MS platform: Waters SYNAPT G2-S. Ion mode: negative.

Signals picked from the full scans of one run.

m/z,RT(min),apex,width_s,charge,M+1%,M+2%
478.847,9.54,7.9e2,45,-,-,-
114.934,9.54,7.3e2,205,-,-,-
256.846,9.54,6.9e2,28,-,-,-
546.833,9.54,4.8e2,80,-,-,-
285.244,9.54,3.7e2,68,-,-,-
750.798,9.54,3.6e2,36,-,-,-
407.185,9.54,3.2e2,20,-,-,-
840.780,9.54,3.1e2,17,-,-,-
180.899,9.54,3.1e2,53,-,-,-
614.826,9.54,2.7e2,76,-,-,-
772.714,9.54,1.7e2,40,-,-,-
194.906,9.60,1.8e3,155,-,-,-
216.854,9.60,1.1e3,33,-,-,-
199.851,9.60,4.3e2,61,-,-,-
311.204,9.60,4.2e2,28,-,-,-
100.926,9.60,3.9e2,52,-,-,-
134.061,9.60,3.7e2,117,-,-,-
172.991,9.60,3.5e2,81,-,-,-
510.787,9.60,3.5e2,48,-,-,-
510.879,9.60,3.3e2,68,-,-,-
196.025,9.60,3.2e2,97,-,-,-
187.098,9.60,2.7e2,99,-,-,-
477.196,9.60,2.3e2,71,-,-,-
171.947,9.60,2.3e2,23,-,-,-
188.010,9.60,2.3e2,64,-,-,-
183.014,9.60,2.1e2,48,-,-,-
225.063,9.60,2.0e2,71,-,-,-
196.868,9.60,1.8e2,48,-,-,-
181.073,9.60,1.7e2,28,-,-,-
274.885,9.68,1.8e3,81,-,-,-
102.957,9.68,1.4e3,53,-,-,-
327.126,9.68,1.1e3,17,-,-,-
410.860,9.68,9.9e2,48,-,-,-
258.916,9.68,8.5e2,45,-,-,-
494.819,9.68,6.7e2,51,-,-,-
146.939,9.68,6.3e2,117,-,-,-
432.193,9.68,5.6e2,48,-,-,-
184.916,9.68,4.8e2,56,-,-,-
834.745,9.68,3.5e2,35,-,-,-
170.943,9.68,3.4e2,64,-,-,-
682.808,9.68,3.3e2,32,-,-,-
766.768,9.68,3.2e2,64,-,-,-
217.854,9.68,3.2e2,23,-,-,-
620.768,9.68,3.0e2,45,-,-,-
460.865,9.68,2.7e2,81,-,-,-
121.030,9.68,2.6e2,15,-,-,-
491.360,9.68,2.5e2,32,-,-,-
386.937,9.68,2.2e2,40,-,-,-
390.789,9.68,2.2e2,28,-,-,-
612.813,9.68,2.1e2,28,-,-,-
826.803,9.68,1.7e2,81,-,-,-
107.050,9.68,1.6e2,28,-,-,-
342.872,9.74,1.4e3,68,1,24,-
377.272,9.74,7.6e2,52,-,-,-
652.790,9.74,5.2e2,36,-,-,-
239.835,9.74,4.8e2,56,-,-,-
782.740,9.74,4.4e2,35,-,-,-
656.883,9.74,4.3e2,56,-,-,-
407.188,9.74,4.0e2,36,-,-,-
736.742,9.74,3.8e2,48,-,-,-
846.719,9.74,2.8e2,21,-,-,-
626.790,9.74,2.7e2,25,-,-,-
385.938,9.74,2.7e2,81,-,-,-
416.805,9.74,2.6e2,60,-,-,-
264.966,9.74,2.5e2,16,-,-,-
690.828,9.74,1.9e2,23,-,-,-
622.838,9.74,1.8e2,28,-,-,-
348.888,9.82,5.8e2,28,-,-,-
714.755,9.82,5.3e2,69,-,-,-
698.785,9.82,5.0e2,56,-,-,-
433.189,9.82,4.5e2,61,-,-,-
272.885,9.82,4.1e2,40,-,-,-
730.728,9.82,3.7e2,96,-,-,-
135.895,9.82,3.2e2,60,-,-,-
406.855,9.82,2.8e2,25,-,-,-
758.738,9.82,2.3e2,21,-,-,-
596.839,9.82,2.3e2,51,-,-,-
271.063,9.82,2.2e2,48,-,-,-
704.724,9.82,2.1e2,48,-,-,-
538.882,9.82,1.9e2,81,-,-,-
306.823,9.87,1.0e3,51,1,29,-
808.830,9.87,4.3e2,40,-,-,-
238.814,9.87,4.0e2,61,-,-,-
374.818,9.87,3.9e2,69,-,-,-
198.864,9.87,3.8e2,40,-,-,-
275.886,9.87,3.7e2,68,-,-,-
646.765,9.87,3.7e2,64,-,-,-
814.686,9.87,3.4e2,89,-,-,-
798.717,9.87,3.4e2,48,-,-,-
154.947,9.87,3.2e2,132,-,-,-
332.845,9.87,3.2e2,48,-,-,-
197.068,9.87,3.0e2,112,-,-,-
778.734,9.87,2.8e2,40,-,-,-
694.767,9.87,2.7e2,32,-,-,-
758.815,9.87,2.3e2,36,-,-,-
464.876,9.87,1.9e2,20,-,-,-
664.823,9.87,1.8e2,40,-,-,-
238.836,9.95,1.7e3,60,-,-,-
178.051,9.95,1.1e3,249,-,-,-
206.898,9.95,1.1e3,61,-,-,-
